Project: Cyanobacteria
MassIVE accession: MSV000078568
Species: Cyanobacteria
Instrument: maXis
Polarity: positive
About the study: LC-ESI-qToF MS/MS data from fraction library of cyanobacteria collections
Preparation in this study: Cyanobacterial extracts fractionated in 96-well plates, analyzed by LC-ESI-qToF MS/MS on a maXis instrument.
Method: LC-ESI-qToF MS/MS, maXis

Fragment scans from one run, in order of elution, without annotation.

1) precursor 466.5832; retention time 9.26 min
464.704 406
464.378 396
463.340 465
458.265 504
453.963 494
447.305 445
433.862 455
401.268 435
399.706 465
376.104 455
364.872 455
356.819 455
311.261 406
311.078 425
308.196 445
262.919 435
261.121 386
260.925 386
255.183 504
242.293 999
229.863 425
227.123 534
215.944 386
211.209 583
195.052 504
135.001 484
128.952 445
108.087 396

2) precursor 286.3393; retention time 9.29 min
284.291 999
281.812 179
271.252 174
268.293 425
236.140 222
212.138 232
162.973 236
157.104 203
150.893 236
101.004 227

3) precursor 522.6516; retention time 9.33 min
520.580 634
519.350 749
487.522 403
469.866 490
468.973 452
463.335 394
439.271 413
411.134 413
394.795 452
388.864 932
382.861 384
375.220 519
370.409 442
369.283 394
356.116 432
343.232 403
305.247 653
288.932 500
270.304 672
254.757 394
252.875 413
230.104 452
206.134 509
197.125 403
184.890 999
173.148 432
166.085 576
135.050 384

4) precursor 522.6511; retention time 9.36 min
520.805 595
520.584 999
520.310 494
519.357 404
503.356 474
487.021 454
479.373 434
478.855 424
477.345 393
461.127 393
457.556 464
435.317 484
420.888 414
394.431 424
360.867 414
341.361 404
320.862 504
311.274 414
307.161 504
299.260 404
291.241 393
289.864 404
288.922 454
270.316 666
268.306 434
219.102 393
184.892 434
157.099 404

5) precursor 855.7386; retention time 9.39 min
805.326 38
555.393 33
502.277 35
457.330 84
456.263 35
441.318 62
440.319 345
439.412 33
439.315 999
438.360 56
437.353 44
436.810 70
436.311 54
435.287 36
422.306 41
421.289 36
378.909 33
366.324 35
352.713 31
313.296 33
304.085 32
303.929 32
261.136 33
252.873 34
226.843 41
199.145 33
109.099 31
107.083 38

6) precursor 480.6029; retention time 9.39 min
477.336 43
459.329 64
458.329 57
457.322 95
451.002 38
446.306 47
441.322 54
440.318 400
439.316 999
438.828 36
438.282 38
437.808 52
436.812 72
427.816 40
367.258 47
365.357 40
343.167 44
333.232 35
317.236 41
315.144 43
287.047 43
223.150 45
223.058 35
215.023 58
167.001 39
164.003 34
135.114 41
134.096 36

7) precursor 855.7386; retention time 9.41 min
853.558 77
644.964 51
494.579 60
457.329 120
441.324 89
440.319 441
440.221 46
439.316 999
438.904 42
437.310 45
437.188 52
436.305 55
421.313 62
378.899 43
366.314 43
365.315 60
336.686 49
307.186 61
281.111 58
273.090 43
270.141 44
263.148 46
247.099 46
243.875 42
226.945 55
212.065 48
158.960 44
147.047 44

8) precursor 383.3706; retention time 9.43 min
381.303 147
372.265 90
366.365 115
366.326 488
365.319 999
364.301 112
363.306 125
354.102 101
323.272 180
285.256 115
281.221 166
253.192 183
239.183 121
225.160 163
219.211 96
213.162 125
212.155 98
211.147 167
199.144 91
197.128 161
185.130 242
183.115 161
173.124 133
173.093 88
157.098 94
145.098 125
141.070 98
109.104 99

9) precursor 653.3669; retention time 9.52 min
636.287 185
635.283 477
609.313 249
607.291 223
594.278 173
593.274 266
576.269 289
575.263 450
567.291 449
566.286 888
552.262 183
551.271 257
550.286 365
549.288 999
523.302 158
521.292 262
504.248 409
503.244 757
502.237 152
476.257 157
466.237 298
465.229 347
451.211 266
450.281 157
448.256 215
422.246 400
421.234 235
407.223 153

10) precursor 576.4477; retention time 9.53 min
574.940 729
574.383 570
573.911 634
573.402 523
573.109 888
565.900 666
563.294 666
558.279 761
555.405 825
530.008 587
515.243 555
510.898 666
430.911 666
343.093 650
316.674 999
316.224 618
298.215 682
280.068 650
231.102 603
158.967 603
131.087 919

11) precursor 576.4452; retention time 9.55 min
574.906 753
574.124 661
573.888 615
573.432 584
573.370 599
566.401 923
565.402 691
561.386 615
512.861 645
480.534 584
474.372 599
466.975 599
455.949 753
448.846 568
378.903 661
374.888 661
352.867 645
347.686 615
327.276 630
322.119 999
312.163 676
301.147 707
288.918 645
284.286 753
225.034 830
220.923 553
183.978 691
133.102 630

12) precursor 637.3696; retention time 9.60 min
620.306 322
619.294 472
588.277 326
587.269 452
578.282 242
560.274 769
559.268 999
550.283 297
549.283 690
545.289 259
520.284 288
516.247 255
513.225 276
503.233 276
499.209 293
498.892 288
486.213 364
485.236 422
473.231 330
430.915 506
420.738 255
407.209 288
404.687 263
363.924 230
362.921 284
226.948 293
179.135 242
154.132 230

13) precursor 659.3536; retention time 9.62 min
642.276 253
641.263 234
629.252 216
628.261 260
627.251 703
618.948 206
609.242 253
601.271 227
600.260 862
599.260 999
584.266 249
581.255 209
581.213 411
580.262 195
538.226 494
537.222 188
526.201 242
521.193 253
510.233 249
509.185 426
500.201 346
499.211 336
483.221 299
482.213 242
433.280 184
313.285 206
184.886 317
135.117 216

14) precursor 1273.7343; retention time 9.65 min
639.304 96
638.302 466
637.302 999
621.292 50
620.293 95
619.286 100
559.267 36

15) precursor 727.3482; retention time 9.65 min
725.463 104
725.396 92
686.445 113
683.259 128
681.268 92
679.263 104
669.443 113
666.465 100
662.273 96
661.290 183
660.286 268
659.281 999
651.264 98
640.260 94
627.254 94
622.247 185
621.244 262
614.673 89
601.544 98
600.262 115
537.219 126
469.020 89
424.900 98
386.065 96
320.870 89
234.055 102
226.955 117
177.093 98

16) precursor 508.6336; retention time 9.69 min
506.562 366
506.352 707
499.864 634
499.375 865
489.352 512
479.754 585
460.324 512
457.323 536
439.159 524
421.244 719
373.899 634
314.841 524
308.888 451
308.814 500
306.899 999
278.046 463
258.260 585
256.262 451
254.243 500
242.286 427
226.955 585

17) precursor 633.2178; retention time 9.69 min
631.444 61
620.291 54
619.290 478
588.264 58
587.264 315
578.288 84
560.271 134
559.270 999
549.284 141
517.223 91
515.250 98
513.228 90
504.219 56
503.244 106
499.209 73
486.236 50
486.206 69
485.242 91
476.241 92
475.207 86
473.232 153
472.224 63
459.210 76
430.917 107
422.238 62
421.233 50
362.925 73
158.966 54

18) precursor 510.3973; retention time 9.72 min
508.580 999
508.317 152
507.841 61
500.350 58
499.864 95
499.367 82
489.816 72
467.751 61
442.323 54
441.315 88
410.477 54
371.889 63
358.265 71
357.113 70
351.684 57
336.267 75
306.892 61
276.006 62
270.311 64
256.304 57
251.130 57
210.111 56
206.126 62
205.110 61
177.088 57
169.131 78
150.068 56
125.107 68

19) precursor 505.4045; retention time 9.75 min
503.356 874
502.520 636
501.557 397
499.353 397
489.321 579
484.412 659
466.331 465
404.263 409
371.156 420
364.191 488
364.134 420
335.168 409
325.245 522
320.854 307
313.279 431
296.187 443
270.308 999
254.868 409
248.102 443
234.198 477
233.176 579
206.120 409
201.108 624
185.885 340
184.884 454
149.104 568
142.014 420
115.051 488

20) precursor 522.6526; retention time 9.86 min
521.094 304
520.583 999
520.308 310
518.820 241
516.714 270
510.377 304
488.830 247
483.288 241
479.360 304
477.325 276
469.673 276
443.194 281
438.347 241
432.417 253
418.192 270
408.843 276
388.860 235
358.951 241
350.305 253
338.193 241
324.170 293
320.863 310
270.313 890
241.084 304
221.122 276
184.887 454
144.078 281

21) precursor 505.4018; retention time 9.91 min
503.514 583
503.325 735
502.523 569
492.203 569
490.069 777
487.314 583
486.994 541
484.805 791
463.107 625
441.329 666
439.229 666
419.262 680
390.852 708
367.800 597
367.304 708
364.099 527
336.853 555
320.863 999
307.172 527
288.925 694
287.152 583
285.186 527
270.318 527
250.141 527
242.286 847
210.154 555
165.165 583
115.106 625

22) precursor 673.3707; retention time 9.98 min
671.473 678
670.361 294
655.284 472
642.935 294
639.327 294
632.416 294
629.267 486
627.262 650
601.280 438
600.266 363
595.843 308
555.227 308
537.229 452
465.721 363
456.868 301
352.266 294
334.095 356
333.251 383
262.922 342
251.095 308
227.876 301
226.947 999
224.903 370
201.105 376
172.110 308
158.963 431
128.956 335
66.074 329

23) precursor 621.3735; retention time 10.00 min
619.423 41
606.279 37
594.321 48
594.277 59
593.272 173
577.248 43
575.260 51
564.236 53
563.291 121
562.286 468
561.285 999
548.275 49
547.262 60
546.261 40
533.253 187
517.263 35
506.219 63
492.252 37
488.245 48
487.244 42
474.245 42
473.229 85
462.235 48
461.232 123
460.225 160
447.217 57
433.234 53
431.190 67

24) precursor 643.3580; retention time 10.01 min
641.437 488
640.441 534
622.434 523
611.263 476
583.268 500
573.018 441
570.733 534
559.798 627
540.219 441
512.797 523
511.253 523
488.789 441
486.165 453
442.879 488
441.686 500
414.227 581
387.176 430
374.894 615
371.217 523
366.127 558
356.902 558
335.289 662
293.174 476
288.931 476
287.170 476
260.825 523
226.955 546
158.960 999

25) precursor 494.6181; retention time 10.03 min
478.529 372
453.157 255
449.314 294
421.849 287
420.883 268
414.276 268
382.207 281
381.289 314
378.860 261
369.294 268
363.193 314
362.920 281
346.088 379
331.926 261
294.955 255
292.969 255
272.797 287
271.318 307
270.311 999
261.047 320
254.281 255
254.223 255
242.282 294
228.143 261
223.252 274
220.931 248
111.110 340
105.030 274

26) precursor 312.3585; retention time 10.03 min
295.232 443
288.104 466
273.136 397
267.125 999
244.102 704
237.107 443
235.128 568
224.112 420
198.864 534
169.939 397

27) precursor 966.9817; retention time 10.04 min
866.854 55
741.475 64
665.283 49
645.287 50
644.291 57
643.284 146
628.117 50
601.168 57
566.215 60
542.881 49
516.332 50
505.446 54
496.574 132
496.355 65
496.296 106
495.567 381
495.296 197
494.563 999
494.326 49
483.050 61
425.971 51
397.237 51
268.045 54
255.091 61
245.042 70
226.942 51
221.978 55
158.955 55

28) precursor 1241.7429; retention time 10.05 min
1239.842 41
1192.399 38
1131.127 36
899.621 41
739.677 41
738.714 41
683.788 38
650.520 39
625.327 39
623.313 167
622.305 495
621.306 999
620.479 44
620.301 144
582.763 40
568.842 44
566.881 61
482.757 36
430.906 46
417.120 37
416.210 37
377.204 49
277.180 44
235.119 41
226.955 123
220.929 43
158.960 44
106.946 38

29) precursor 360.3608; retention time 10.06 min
358.418 375
334.866 353
301.236 301
294.825 470
292.959 265
259.113 198
233.824 294
226.951 999
206.000 279
162.909 367
158.960 228
139.003 257
138.054 360

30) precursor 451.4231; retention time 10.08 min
449.351 465
449.202 418
448.434 441
413.264 999
407.310 488
382.858 441
353.309 406
351.038 488
344.388 430
338.342 441
319.773 581
314.842 511
313.170 488
268.851 441
256.276 511
251.130 616
239.818 511
228.240 465
218.864 569
200.862 627
195.108 511
163.148 418
159.121 418
114.088 592

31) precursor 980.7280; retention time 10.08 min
646.291 31
645.294 106
644.290 446
643.290 999

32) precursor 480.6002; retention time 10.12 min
478.539 511
478.325 336
478.281 336
477.363 320
477.310 320
465.334 320
462.676 360
414.284 360
396.260 503
395.261 679
394.257 999
330.738 440
326.833 447
279.089 392
271.334 344
254.294 376
242.281 503
197.131 312
187.025 320
186.019 479
184.881 312
170.009 368
169.985 384
163.115 408
142.113 352
141.000 488
140.066 320
72.106 344

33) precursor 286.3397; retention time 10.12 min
284.329 50
284.293 999
283.254 51
271.294 69
266.284 55
258.862 58
255.081 46
245.893 44
243.881 107
229.158 46
219.996 56
188.987 53
141.166 46
138.863 44

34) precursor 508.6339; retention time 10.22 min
506.549 381
505.263 523
492.541 678
489.807 392
485.784 452
465.416 547
453.781 559
452.095 476
442.864 369
440.150 297
425.298 571
405.408 416
390.029 452
389.365 452
360.311 523
319.211 512
308.877 571
307.895 487
306.892 797
256.293 428
226.944 999
180.069 416

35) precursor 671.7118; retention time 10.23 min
669.964 115
668.512 88
570.872 85
494.561 86
418.215 83
395.899 79
374.893 77
361.320 85
360.321 221
360.166 77
339.341 146
338.342 999
335.303 85
334.307 258
322.970 100
321.312 140
319.723 92
303.310 131
278.216 81
254.256 79
226.948 117
219.105 90
198.189 154
185.109 94
184.963 90
183.172 81
179.178 92
125.094 86

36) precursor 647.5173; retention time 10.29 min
645.494 408
645.420 190
645.284 254
644.290 530
629.417 109
611.404 109
587.616 106
554.353 109
517.844 102
506.538 104
491.864 111
448.960 113
444.869 145
442.864 168
392.208 138
391.209 356
362.929 170
338.342 104
336.177 247
335.182 999
308.024 152
305.918 111
242.926 113
226.947 236
208.108 104
159.086 102
158.964 195
139.116 118

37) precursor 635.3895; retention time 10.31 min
633.462 222
632.422 72
609.318 75
607.300 100
589.286 91
565.301 213
564.306 123
563.298 449
562.288 332
561.288 999
536.268 134
535.304 88
535.262 136
534.254 160
533.255 105
489.260 109
487.242 88
462.234 107
461.234 236
460.233 69
459.213 147
447.220 88
430.914 234
362.927 181
301.137 79
294.950 99
226.950 211
158.961 102

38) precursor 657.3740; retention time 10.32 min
643.118 651
612.279 460
586.287 472
563.446 505
541.260 472
540.239 539
539.217 460
524.835 999
519.813 539
494.186 427
471.214 427
469.194 427
456.839 449
429.183 427
407.287 528
388.852 438
388.843 460
380.319 562
351.263 483
323.153 517
320.867 696
314.846 427
313.139 449
227.952 427
226.955 528
184.890 449
159.891 550
147.070 483

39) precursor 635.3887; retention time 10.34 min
633.476 348
633.413 687
619.288 206
615.085 194
590.279 311
589.275 299
564.306 222
563.295 461
562.282 805
561.398 214
561.284 999
549.260 194
534.260 263
533.254 311
517.251 299
462.236 198
461.213 251
446.208 186
430.904 408
386.183 194
369.985 214
362.928 748
297.258 190
235.211 186
226.951 558
158.965 376
157.067 206
113.929 275

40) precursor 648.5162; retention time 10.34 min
646.477 302
645.482 416
632.622 315
630.442 342
620.779 416
611.935 570
611.427 349
559.268 295
486.492 268
484.865 295
470.731 282
469.358 342
447.904 261
442.873 322
416.882 308
392.206 315
391.241 369
391.210 999
374.879 295
336.202 282
336.176 308
335.177 637
317.181 288
306.891 349
306.246 261
297.186 268
243.016 268
155.972 355

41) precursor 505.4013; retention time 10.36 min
503.788 658
503.495 889
503.364 719
503.326 512
502.494 487
474.320 719
471.355 536
434.928 524
396.656 475
390.241 475
389.864 731
371.158 487
360.320 889
321.876 597
313.103 658
302.260 548
298.865 962
289.915 475
271.327 524
270.320 536
254.291 500
252.875 999
249.301 670
228.959 500
226.838 585
222.788 560
149.055 536
149.026 682

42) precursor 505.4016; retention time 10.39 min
505.403 533
503.427 586
503.359 506
503.308 546
502.534 519
502.484 493
502.436 666
489.357 972
487.328 559
486.105 479
433.887 479
430.317 599
416.735 626
388.866 826
361.001 666
321.866 533
320.864 546
319.147 599
318.202 546
301.189 546
283.305 586
270.315 493
261.083 652
256.294 999
252.876 586
210.077 652
184.889 919
165.058 586

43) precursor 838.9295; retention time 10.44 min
818.661 84
770.823 78
718.818 82
702.862 215
693.963 78
662.350 92
644.296 80
634.885 135
620.295 78
568.880 90
566.886 131
520.215 80
498.896 80
495.563 82
494.573 90
489.800 90
430.909 131
422.879 78
390.873 78
383.125 110
378.898 96
373.183 88
363.925 80
362.925 229
226.949 999
211.055 88
159.968 80
158.961 78

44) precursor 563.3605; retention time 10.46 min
561.285 297
560.396 221
560.364 158
547.271 272
536.305 369
536.271 463
535.302 870
535.270 999
534.258 336
518.259 173
517.258 152
506.233 280
491.241 168
489.263 163
462.235 292
461.235 338
448.270 214
448.212 226
447.217 691
436.264 358
435.255 485
434.250 458
434.193 183
430.912 325
362.925 740
294.934 186
226.952 851
158.963 234

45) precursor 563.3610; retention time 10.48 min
548.276 170
537.308 176
536.296 546
535.301 999
535.276 864
534.260 334
517.258 170
508.277 197
507.282 376
463.237 167
462.236 290
461.234 351
449.237 114
448.219 180
447.219 816
447.045 88
436.255 237
435.253 619
434.246 327
434.201 111
433.235 128
433.203 506
430.913 362
362.927 356
310.149 88
294.939 97
226.950 443
158.960 145

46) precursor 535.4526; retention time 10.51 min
533.845 742
533.380 999
533.335 685
533.270 599
499.175 700
494.663 656
490.806 628
482.854 614
469.810 571
453.798 557
435.891 585
430.913 471
400.363 528
383.239 642
363.330 514
336.814 628
321.163 656
301.133 528
285.819 599
280.151 642
279.159 642
274.786 685
272.082 656
270.319 528
255.202 542
195.135 528
161.020 771

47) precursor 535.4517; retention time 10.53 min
533.836 886
532.366 773
497.314 792
488.339 792
480.134 697
472.800 829
471.801 716
453.815 829
450.252 716
444.821 962
433.286 697
401.806 829
396.886 773
357.004 735
355.805 773
354.365 716
336.815 716
330.854 773
326.827 829
284.294 716
279.153 716
273.789 792
262.913 905
226.952 924
158.961 735
138.137 754
128.950 999
100.075 867

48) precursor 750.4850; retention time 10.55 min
713.384 67
712.386 195
711.382 480
710.386 529
709.382 999
696.333 30
695.354 31
693.342 116
557.820 32
495.581 37

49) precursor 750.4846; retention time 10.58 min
713.382 44
712.383 175
711.379 604
710.381 441
709.379 999
693.349 42
362.922 41
226.950 60

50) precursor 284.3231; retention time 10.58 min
266.276 705
260.305 725
237.120 999
216.984 705
200.984 745
184.884 764
177.902 686
121.870 705

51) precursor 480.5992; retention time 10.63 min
478.541 182
477.320 299
458.243 299
443.304 241
442.305 270
441.290 306
441.096 313
436.980 292
434.214 255
407.209 277
379.353 270
372.158 292
366.318 262
362.928 270
349.849 299
344.934 270
328.988 357
326.905 364
296.904 401
286.853 386
284.810 299
268.297 262
246.084 328
228.264 277
226.954 999
221.116 321
184.892 306
172.109 262
